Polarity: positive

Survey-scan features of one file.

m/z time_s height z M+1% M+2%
137.984 577 1.2e1 - - -
241.886 579 3.3e1 - - -
102.093 580 2.3e1 - - -
140.966 580 8.1e0 - - -
185.982 580 1.7e1 - - -
145.926 581 1.3e1 - - -
156.969 582 1.7e1 - - -
110.017 582 4.2e1 - - -
100.008 582 7.8e0 - - -
201.008 583 2.7e1 - - -
242.885 583 7.1e0 - - -
113.016 584 1.4e1 - - -
184.985 585 2.2e1 - - -
165.991 585 1.1e1 - - -
102.091 587 1.9e1 - - -
117.963 587 1.0e1 - - -
100.510 587 2.9e1 - - -
158.001 587 9.1e0 - - -
101.070 587 6.1e0 - - -
112.516 588 1.6e1 - - -
171.995 588 1.5e1 - - -
140.987 589 1.5e1 - - -
140.949 589 7.1e0 - - -
125.969 589 7.1e0 - - -
153.981 590 1.2e1 - - -
130.012 590 8.2e0 - - -
111.981 590 3.5e1 - - -
100.013 590 1.2e1 - - -
256.915 590 8.1e0 - - -
112.519 591 1.2e1 - - -
213.894 591 6.1e0 - - -
258.891 591 1.7e1 - - -
144.984 591 1.2e1 - - -
241.884 592 3.1e1 - - -
183.082 593 4.1e1 - - -
171.992 593 1.4e1 - - -
112.513 593 1.3e1 - - -
101.007 593 7.1e0 - - -
260.889 594 7.1e0 - - -
143.962 594 2.6e1 - - -
169.977 595 1.6e1 - - -
139.986 595 3.0e1 - - -
184.985 595 2.0e1 - - -
101.070 595 1.2e1 - - -
130.968 596 4.7e1 - - -
126.951 596 7.1e0 - - -
223.986 596 7.1e0 - - -
145.960 597 7.1e0 - - -
112.961 598 2.2e1 - - -
258.894 598 1.3e1 - - -
114.963 598 9.1e0 - - -
154.991 598 3.2e1 - - -
182.981 598 2.8e1 - - -
110.518 598 1.0e1 - - -
100.009 599 9.1e0 - - -
139.987 599 4.2e1 - - -
114.968 600 1.0e1 - - -
165.991 600 8.1e0 - - -
201.001 601 2.3e1 - - -
101.510 602 8.1e0 - - -
258.891 602 1.5e1 - - -
142.963 602 1.4e1 - - -
143.963 603 2.6e1 - - -
114.972 603 9.5e0 - - -
186.958 603 4.8e1 - - -
437.190 604 7.1e0 - - -
155.988 604 9.1e0 - - -
153.982 604 7.5e0 - - -
100.009 605 1.1e1 - - -
125.969 605 8.7e0 - - -
241.884 605 2.4e1 - - -
102.086 605 1.3e1 - - -
102.025 605 6.1e0 - - -
415.209 606 4.0e1 - - -
117.955 606 1.3e1 - - -
284.920 606 7.6e0 - - -
171.986 607 9.1e0 - - -
114.967 607 9.1e0 - - -
169.977 608 1.5e1 - - -
115.963 609 3.2e1 - - -
111.519 609 2.6e1 - - -
112.515 609 1.5e1 - - -
158.004 609 1.5e1 - - -
117.931 610 6.1e0 - - -
360.311 610 1.8e1 - - -
117.961 610 1.0e1 - - -
111.980 611 2.8e1 - - -
184.986 611 2.4e1 - - -
144.982 611 1.0e1 - - -
253.216 611 7.1e0 - - -
142.960 611 1.3e1 - - -
201.004 612 1.7e1 - - -
111.119 613 9.4e0 - - -
113.014 614 1.9e1 - - -
169.973 614 1.3e1 - - -
209.179 614 6.1e0 - - -
154.991 614 3.9e1 - - -
143.962 615 3.4e1 - - -
100.013 615 1.0e1 - - -
110.515 615 8.1e0 - - -
140.959 615 8.1e0 - - -
182.984 616 3.2e1 - - -
140.995 617 2.1e1 - - -
117.958 617 1.5e1 - - -
135.115 617 1.4e1 - - -
346.297 617 3.6e1 - - -
201.008 617 1.9e1 - - -
360.320 617 1.8e1 - - -
258.887 617 1.7e1 - - -
279.235 618 9.1e0 - - -
335.256 618 5.2e1 - - -
677.371 618 3.6e1 - - -
366.645 618 2.3e1 - - -
575.270 618 1.4e1 - - -
243.890 618 1.3e1 - - -
695.410 619 4.6e1 - - -
704.323 619 2.8e1 - - -
571.244 619 2.5e1 - - -
368.642 619 1.7e1 - - -
262.227 619 1.6e1 - - -
369.144 619 1.5e1 - - -
573.234 619 1.3e1 - - -
213.880 619 6.1e0 - - -
705.330 619 4.6e1 - - -
515.314 619 2.7e1 - - -
303.887 619 1.1e1 - - -
499.316 619 1.0e1 - - -
140.950 619 9.6e0 - - -
813.202 619 7.1e0 - - -
102.093 620 2.1e1 - - -
101.509 620 6.1e0 - - -
117.961 621 1.4e1 - - -
199.987 623 6.5e0 - - -
102.097 623 1.5e1 - - -
381.248 623 1.3e1 - - -
241.882 624 3.9e1 - - -
100.010 624 7.9e0 - - -
184.982 624 2.9e1 - - -
112.959 625 1.8e1 - - -
113.012 625 1.7e1 - - -
185.988 626 1.1e1 - - -
143.959 626 2.5e1 - - -
159.966 626 2.0e1 - - -
199.984 626 8.1e0 - - -
139.024 627 7.1e0 - - -
146.985 627 6.1e0 - - -
335.256 627 1.6e1 - - -
113.017 629 2.2e1 - - -
241.883 629 3.2e1 - - -
140.994 629 2.3e1 - - -
114.971 629 7.1e0 - - -
236.937 629 7.1e0 - - -
128.951 630 5.2e1 1 11 -
169.975 630 1.9e1 - - -
159.963 630 1.8e1 - - -
165.984 630 1.2e1 - - -
186.959 631 4.6e1 - - -
243.886 631 1.6e1 - - -
100.009 631 7.1e0 - - -
111.980 631 2.3e1 - - -
201.010 631 2.2e1 - - -
154.995 632 3.3e1 - - -
157.998 632 1.4e1 - - -
303.892 633 1.0e1 - - -
102.088 634 1.8e1 - - -
130.967 634 4.9e1 - - -
101.506 634 7.1e0 - - -
705.325 635 4.3e1 - - -
366.144 635 3.4e1 - - -
705.838 635 2.0e1 - - -
365.636 635 9.1e0 - - -
275.201 635 2.3e1 - - -
368.638 635 1.7e1 - - -
113.016 635 1.7e1 - - -
659.365 636 2.6e1 - - -
733.278 636 1.9e1 - - -
158.008 636 8.5e0 - - -
368.147 636 3.7e1 - - -
182.979 636 3.6e1 - - -
515.319 636 2.9e1 - - -
110.521 637 1.1e1 - - -
707.320 637 9.1e0 - - -
171.991 637 1.1e1 - - -
577.275 638 1.2e1 - - -
201.009 638 2.2e1 - - -
102.093 638 1.5e1 - - -
112.960 638 1.4e1 - - -
112.517 639 2.0e1 - - -
144.987 639 1.3e1 - - -
478.274 639 7.1e0 - - -
241.885 640 3.2e1 - - -
111.982 640 2.3e1 - - -
110.523 640 8.1e0 - - -
165.985 641 1.2e1 - - -
182.194 641 9.1e0 - - -
353.257 642 8.1e0 - - -
128.953 642 4.6e1 - - -
101.509 642 8.1e0 - - -
242.885 642 7.1e0 - - -
113.012 643 1.9e1 - - -
